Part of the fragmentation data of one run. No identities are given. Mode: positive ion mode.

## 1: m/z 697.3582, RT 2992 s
305.2856 ; intensité 18
323.3210 ; intensité 100
340.0291 ; intensité 25
680.2919 ; intensité 92

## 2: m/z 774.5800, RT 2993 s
184.0123 ; intensité 100
185.0134 ; intensité 9
385.3312 ; intensité 3
390.2689 ; intensité 11
633.5781 ; intensité 10
651.6191 ; intensité 4
731.5364 ; intensité 44

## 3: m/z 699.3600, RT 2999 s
305.3430 ; intensité 7
307.3803 ; intensité 5
323.3442 ; intensité 52
324.3536 ; intensité 25
339.9800 ; intensité 5
341.0359 ; intensité 4
342.0338 ; intensité 11
680.8384 ; intensité 4
682.3297 ; intensité 100

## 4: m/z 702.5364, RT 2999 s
339.2788 ; intensité 26
364.2684 ; intensité 100
390.2758 ; intensité 4
392.2713 ; intensité 7
684.5693 ; intensité 15

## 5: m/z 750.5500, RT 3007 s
359.2661 ; intensité 15
361.2848 ; intensité 15
364.2659 ; intensité 100
365.2491 ; intensité 5
387.2961 ; intensité 45
390.2883 ; intensité 74
392.3089 ; intensité 52
609.5732 ; intensité 13
707.5466 ; intensité 27
732.5659 ; intensité 34

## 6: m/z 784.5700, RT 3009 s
184.0190 ; intensité 100
185.0089 ; intensité 5
601.5552 ; intensité 10
629.6086 ; intensité 5
643.6216 ; intensité 19
724.5768 ; intensité 13
725.5555 ; intensité 66

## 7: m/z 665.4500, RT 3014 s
496.2649 ; intensité 10
497.2674 ; intensité 15
551.3245 ; intensité 4
552.3275 ; intensité 45
553.3305 ; intensité 100
608.3884 ; intensité 12
609.3922 ; intensité 59
665.4541 ; intensité 13

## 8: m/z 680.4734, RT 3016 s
311.2723 ; intensité 63
323.2503 ; intensité 12
369.3916 ; intensité 10
537.4719 ; intensité 7
539.6735 ; intensité 10
568.3782 ; intensité 11
623.3971 ; intensité 20
624.4063 ; intensité 100
662.6072 ; intensité 28
663.5428 ; intensité 21

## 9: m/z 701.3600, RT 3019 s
184.0575 ; intensité 21
323.2974 ; intensité 20
324.3055 ; intensité 35
325.3224 ; intensité 54
342.0255 ; intensité 12
364.2737 ; intensité 15
365.2980 ; intensité 14
645.4657 ; intensité 13
683.7421 ; intensité 25
684.3948 ; intensité 100

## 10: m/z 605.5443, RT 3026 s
135.0248 ; intensité 2
149.0481 ; intensité 2
247.1537 ; intensité 7
249.1793 ; intensité 2
265.1907 ; intensité 31
267.1946 ; intensité 12
321.2238 ; intensité 7
531.5084 ; intensité 6
549.3965 ; intensité 3
605.5521 ; intensité 100

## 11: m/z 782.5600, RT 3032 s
184.0081 ; intensité 92
599.5218 ; intensité 10
627.5641 ; intensité 18
639.6074 ; intensité 7
640.6621 ; intensité 19
641.6020 ; intensité 100
642.2363 ; intensité 4
722.7056 ; intensité 3
723.5408 ; intensité 62

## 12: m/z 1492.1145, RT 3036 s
605.6997 ; intensité 19
720.6586 ; intensité 15
732.6854 ; intensité 66
746.6575 ; intensité 100
747.6741 ; intensité 14
760.7004 ; intensité 76
774.6655 ; intensité 16
788.6279 ; intensité 19
972.8727 ; intensité 13
1433.2880 ; intensité 14

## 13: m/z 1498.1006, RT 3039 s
732.6450 ; intensité 27
734.7131 ; intensité 63
735.7090 ; intensité 100
736.6990 ; intensité 51
762.6379 ; intensité 30
763.7665 ; intensité 84
764.7053 ; intensité 61
778.7110 ; intensité 22
792.7172 ; intensité 33
1132.9095 ; intensité 16

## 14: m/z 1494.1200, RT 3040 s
706.5951 ; intensité 41
732.5930 ; intensité 49
734.6171 ; intensité 100
746.6548 ; intensité 23
747.6691 ; intensité 26
748.6300 ; intensité 33
760.6305 ; intensité 93
761.6539 ; intensité 28
762.6444 ; intensité 55
788.6237 ; intensité 76

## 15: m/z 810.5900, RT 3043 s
184.0042 ; intensité 100
184.9210 ; intensité 5
625.5593 ; intensité 5
627.5507 ; intensité 18
655.6061 ; intensité 14
669.6342 ; intensité 4
750.5794 ; intensité 6
751.5728 ; intensité 98

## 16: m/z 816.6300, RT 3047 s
184.0149 ; intensité 100
185.0120 ; intensité 21
186.0029 ; intensité 6
631.6199 ; intensité 17
757.5165 ; intensité 7
773.5849 ; intensité 4

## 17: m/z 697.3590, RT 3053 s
305.3057 ; intensité 18
323.3101 ; intensité 100
340.0057 ; intensité 23
680.2723 ; intensité 87

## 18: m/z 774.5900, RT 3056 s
184.0132 ; intensité 100
184.9597 ; intensité 8
385.2510 ; intensité 4
390.2923 ; intensité 13
605.5749 ; intensité 4
633.6255 ; intensité 23
731.5440 ; intensité 14

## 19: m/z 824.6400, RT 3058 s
184.0159 ; intensité 100
185.0132 ; intensité 10
681.6732 ; intensité 4
682.6899 ; intensité 10
683.6495 ; intensité 53
807.5150 ; intensité 4

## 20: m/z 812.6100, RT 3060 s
184.0235 ; intensité 100
184.9513 ; intensité 9
627.5900 ; intensité 53
628.6262 ; intensité 4
752.6099 ; intensité 23
753.5820 ; intensité 13
794.7344 ; intensité 6

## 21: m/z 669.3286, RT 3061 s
277.2991 ; intensité 9
295.2834 ; intensité 87
339.9678 ; intensité 29
529.4701 ; intensité 7
595.5163 ; intensité 8
612.5889 ; intensité 15
613.4952 ; intensité 76
650.7137 ; intensité 7
651.6141 ; intensité 51
652.3386 ; intensité 100

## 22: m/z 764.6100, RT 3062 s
184.0189 ; intensité 100
185.0082 ; intensité 30
186.0124 ; intensité 13
378.2778 ; intensité 12
387.2816 ; intensité 5
623.5401 ; intensité 15

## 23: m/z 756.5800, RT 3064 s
184.0134 ; intensité 11
363.2882 ; intensité 18
364.2804 ; intensité 35
365.2753 ; intensité 28
392.3076 ; intensité 67
393.2941 ; intensité 100
394.2994 ; intensité 60
615.5950 ; intensité 25
697.5297 ; intensité 11
738.6147 ; intensité 34

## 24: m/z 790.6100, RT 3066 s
184.0165 ; intensité 100
185.0125 ; intensité 25
186.0402 ; intensité 7
605.6013 ; intensité 13
649.5703 ; intensité 5
790.6040 ; intensité 3

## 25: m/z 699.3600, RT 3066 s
306.3722 ; intensité 4
307.3521 ; intensité 5
323.3174 ; intensité 58
324.3788 ; intensité 23
325.3817 ; intensité 30
340.0653 ; intensité 7
340.9937 ; intensité 7
341.9846 ; intensité 14
681.5593 ; intensité 12
682.3535 ; intensité 100

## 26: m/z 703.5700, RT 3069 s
184.0174 ; intensité 100
339.2757 ; intensité 14
340.3087 ; intensité 15
364.2761 ; intensité 59
365.2883 ; intensité 54
393.3055 ; intensité 3
647.5017 ; intensité 17
685.6173 ; intensité 29

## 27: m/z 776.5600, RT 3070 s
184.0013 ; intensité 22
385.2564 ; intensité 35
387.2716 ; intensité 3
390.2775 ; intensité 9
392.2729 ; intensité 100
392.9175 ; intensité 4
591.5668 ; intensité 6
635.5839 ; intensité 7
733.5671 ; intensité 15
758.6020 ; intensité 16

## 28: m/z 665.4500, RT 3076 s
552.3734 ; intensité 5
553.3772 ; intensité 12
608.4944 ; intensité 22
609.4154 ; intensité 100
610.2142 ; intensité 4

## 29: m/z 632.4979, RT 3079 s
265.2600 ; intensité 7
293.3252 ; intensité 9
347.3332 ; intensité 9
447.1950 ; intensité 29
503.2619 ; intensité 100
558.7679 ; intensité 10
559.4391 ; intensité 35
577.3314 ; intensité 45
614.8480 ; intensité 28
615.5161 ; intensité 53

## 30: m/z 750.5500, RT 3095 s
184.0156 ; intensité 7
359.2397 ; intensité 12
361.2627 ; intensité 19
364.2530 ; intensité 100
365.2584 ; intensité 6
387.2749 ; intensité 46
390.2800 ; intensité 77
392.2742 ; intensité 47
609.5626 ; intensité 18
732.5429 ; intensité 31

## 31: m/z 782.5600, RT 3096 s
184.0523 ; intensité 100
364.2653 ; intensité 5
365.2603 ; intensité 6
392.3044 ; intensité 5
393.2878 ; intensité 6
599.5671 ; intensité 16
627.5864 ; intensité 15
641.6425 ; intensité 36
723.5553 ; intensité 94
764.6553 ; intensité 5

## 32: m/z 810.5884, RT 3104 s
184.0240 ; intensité 100
184.9973 ; intensité 4
625.5611 ; intensité 8
627.5754 ; intensité 14
655.6272 ; intensité 4
669.6265 ; intensité 5
750.6337 ; intensité 9
751.5774 ; intensité 75

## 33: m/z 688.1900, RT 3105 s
342.9845 ; intensité 16
356.0440 ; intensité 7
357.0411 ; intensité 19
358.0540 ; intensité 9
359.0441 ; intensité 11
429.0749 ; intensité 16
430.0785 ; intensité 24
431.0904 ; intensité 100
432.0766 ; intensité 51
433.0943 ; intensité 92

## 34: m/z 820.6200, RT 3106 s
184.0004 ; intensité 100
184.9005 ; intensité 4
549.4528 ; intensité 3
552.4352 ; intensité 6
635.6263 ; intensité 4
679.6129 ; intensité 32
760.5485 ; intensité 6
761.5922 ; intensité 20

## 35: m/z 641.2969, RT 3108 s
249.2137 ; intensité 3
267.2177 ; intensité 56
339.9948 ; intensité 18
355.3719 ; intensité 6
584.4283 ; intensité 11
585.4474 ; intensité 22
622.6396 ; intensité 11
624.1950 ; intensité 100

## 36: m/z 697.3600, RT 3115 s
305.3423 ; intensité 18
323.3310 ; intensité 100
340.0315 ; intensité 22
641.5532 ; intensité 6
678.6622 ; intensité 3
680.3058 ; intensité 92

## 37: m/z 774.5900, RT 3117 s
184.0358 ; intensité 100
185.0078 ; intensité 9
385.2576 ; intensité 4
390.2728 ; intensité 14
633.6341 ; intensité 19
731.5488 ; intensité 17

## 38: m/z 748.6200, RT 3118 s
184.0143 ; intensité 88
185.0140 ; intensité 17
185.9993 ; intensité 7
364.2414 ; intensité 63
385.2480 ; intensité 24
390.2535 ; intensité 5
605.5980 ; intensité 9
606.6114 ; intensité 12
607.5782 ; intensité 100
730.5205 ; intensité 12

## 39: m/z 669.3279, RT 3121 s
277.2555 ; intensité 15
295.2403 ; intensité 95
339.9773 ; intensité 33
544.4461 ; intensité 7
595.4948 ; intensité 10
612.4831 ; intensité 10
613.4585 ; intensité 51
650.6786 ; intensité 25
651.7410 ; intensité 93
652.3879 ; intensité 100

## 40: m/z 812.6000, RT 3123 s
184.0251 ; intensité 100
184.9785 ; intensité 10
627.5866 ; intensité 69
628.5974 ; intensité 5
752.6056 ; intensité 28
753.5927 ; intensité 13
794.7307 ; intensité 3

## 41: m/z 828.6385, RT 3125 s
184.0190 ; intensité 100
628.6616 ; intensité 5
629.6052 ; intensité 36
643.6397 ; intensité 4
666.7050 ; intensité 11
769.5646 ; intensité 8
785.6683 ; intensité 6

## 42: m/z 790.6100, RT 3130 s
184.0123 ; intensité 100
185.0037 ; intensité 23
186.0055 ; intensité 7
605.5731 ; intensité 54
649.5750 ; intensité 14
747.5372 ; intensité 3

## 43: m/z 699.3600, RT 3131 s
305.3138 ; intensité 15
323.3187 ; intensité 60
324.3785 ; intensité 36
325.3546 ; intensité 28
342.0202 ; intensité 7
519.5629 ; intensité 5
625.6517 ; intensité 5
643.4540 ; intensité 16
681.6689 ; intensité 33
682.3631 ; intensité 100

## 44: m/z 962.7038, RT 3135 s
318.1786 ; intensité 21
353.3099 ; intensité 22
493.3121 ; intensité 27
603.5919 ; intensité 43
809.6609 ; intensité 29
826.6213 ; intensité 100
852.5594 ; intensité 21
856.4224 ; intensité 46
877.8148 ; intensité 39
945.0497 ; intensité 42

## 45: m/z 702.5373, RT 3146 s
339.2659 ; intensité 26
364.2380 ; intensité 100
390.2397 ; intensité 4
392.2672 ; intensité 4
684.5758 ; intensité 15

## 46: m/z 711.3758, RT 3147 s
319.2954 ; intensité 19
337.3035 ; intensité 100
339.9742 ; intensité 22
655.5379 ; intensité 7
694.2623 ; intensité 75

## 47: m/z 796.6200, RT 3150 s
184.0352 ; intensité 90
185.0020 ; intensité 3
655.6359 ; intensité 100
736.6012 ; intensité 15
737.5968 ; intensité 15

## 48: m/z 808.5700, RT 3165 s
183.9829 ; intensité 63
392.2608 ; intensité 10
393.2642 ; intensité 12
416.2870 ; intensité 6
628.6328 ; intensité 100
630.7354 ; intensité 10
646.6176 ; intensité 43
667.6124 ; intensité 21
749.5403 ; intensité 30
790.6333 ; intensité 6

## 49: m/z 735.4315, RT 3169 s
124.9986 ; intensité 4
146.9809 ; intensité 4
184.0717 ; intensité 100
185.0750 ; intensité 26
186.0763 ; intensité 9
294.3129 ; intensité 27

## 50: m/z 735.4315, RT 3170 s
184.0186 ; intensité 95
185.0333 ; intensité 20
321.9906 ; intensité 23
322.9746 ; intensité 7
361.3734 ; intensité 9
362.3771 ; intensité 32
379.3828 ; intensité 32
380.3815 ; intensité 100
718.5765 ; intensité 9
719.4238 ; intensité 60

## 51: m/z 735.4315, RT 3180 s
184.0531 ; intensité 33
185.0391 ; intensité 4
321.9977 ; intensité 23
361.3679 ; intensité 33
379.3813 ; intensité 100
718.3398 ; intensité 55

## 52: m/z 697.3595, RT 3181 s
305.3134 ; intensité 17
323.3351 ; intensité 100
340.0311 ; intensité 25
641.5672 ; intensité 20
680.2897 ; intensité 90

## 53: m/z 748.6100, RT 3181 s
184.0079 ; intensité 100
184.9702 ; intensité 12
186.0096 ; intensité 3
364.2318 ; intensité 22
385.2529 ; intensité 9
606.6541 ; intensité 3
607.5919 ; intensité 19
730.5350 ; intensité 4

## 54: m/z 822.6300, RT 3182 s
184.0123 ; intensité 93
526.3273 ; intensité 6
681.6276 ; intensité 100
763.5984 ; intensité 13

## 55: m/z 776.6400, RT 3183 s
184.0484 ; intensité 100
185.0321 ; intensité 22
186.0487 ; intensité 6
385.2814 ; intensité 4
392.3035 ; intensité 12
733.5781 ; intensité 4
758.6082 ; intensité 4

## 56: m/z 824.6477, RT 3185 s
184.0399 ; intensité 100
185.0347 ; intensité 5
683.6512 ; intensité 82
764.6547 ; intensité 9
765.6214 ; intensité 11
807.5235 ; intensité 3

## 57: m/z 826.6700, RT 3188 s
184.0494 ; intensité 38
185.0592 ; intensité 5
627.5914 ; intensité 100
641.6393 ; intensité 4
646.6879 ; intensité 5
685.6538 ; intensité 24
767.5782 ; intensité 11
783.6168 ; intensité 15
784.6541 ; intensité 5
808.6983 ; intensité 32

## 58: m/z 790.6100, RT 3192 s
184.0053 ; intensité 41
185.0017 ; intensité 12
186.0209 ; intensité 4
605.5864 ; intensité 100
649.5317 ; intensité 12
747.5818 ; intensité 3

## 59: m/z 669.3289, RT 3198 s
277.2751 ; intensité 7
295.2813 ; intensité 74
311.2749 ; intensité 8
340.0086 ; intensité 22
341.3089 ; intensité 11
383.3831 ; intensité 7
612.5301 ; intensité 16
613.5023 ; intensité 26
650.8107 ; intensité 12
652.1964 ; intensité 100

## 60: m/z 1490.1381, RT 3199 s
716.6411 ; intensité 34
718.6877 ; intensité 94
730.6106 ; intensité 20
732.7300 ; intensité 20
744.7367 ; intensité 44
746.5994 ; intensité 100
758.6245 ; intensité 46
760.6542 ; intensité 53
772.6519 ; intensité 91
774.7357 ; intensité 32

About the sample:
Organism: Homo sapiens
Mass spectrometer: LTQ Orbitrap Velos
Preparation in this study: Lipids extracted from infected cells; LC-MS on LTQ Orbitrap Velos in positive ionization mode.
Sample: method: lipidomics, positive ionization, LTQ Orbitrap Velos; time: 24 h post-infection; treatment: mock infection; dose: MOI 5; strain: 2B4; material: cells
Project: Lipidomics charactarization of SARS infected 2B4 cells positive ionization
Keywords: proteomics
Repository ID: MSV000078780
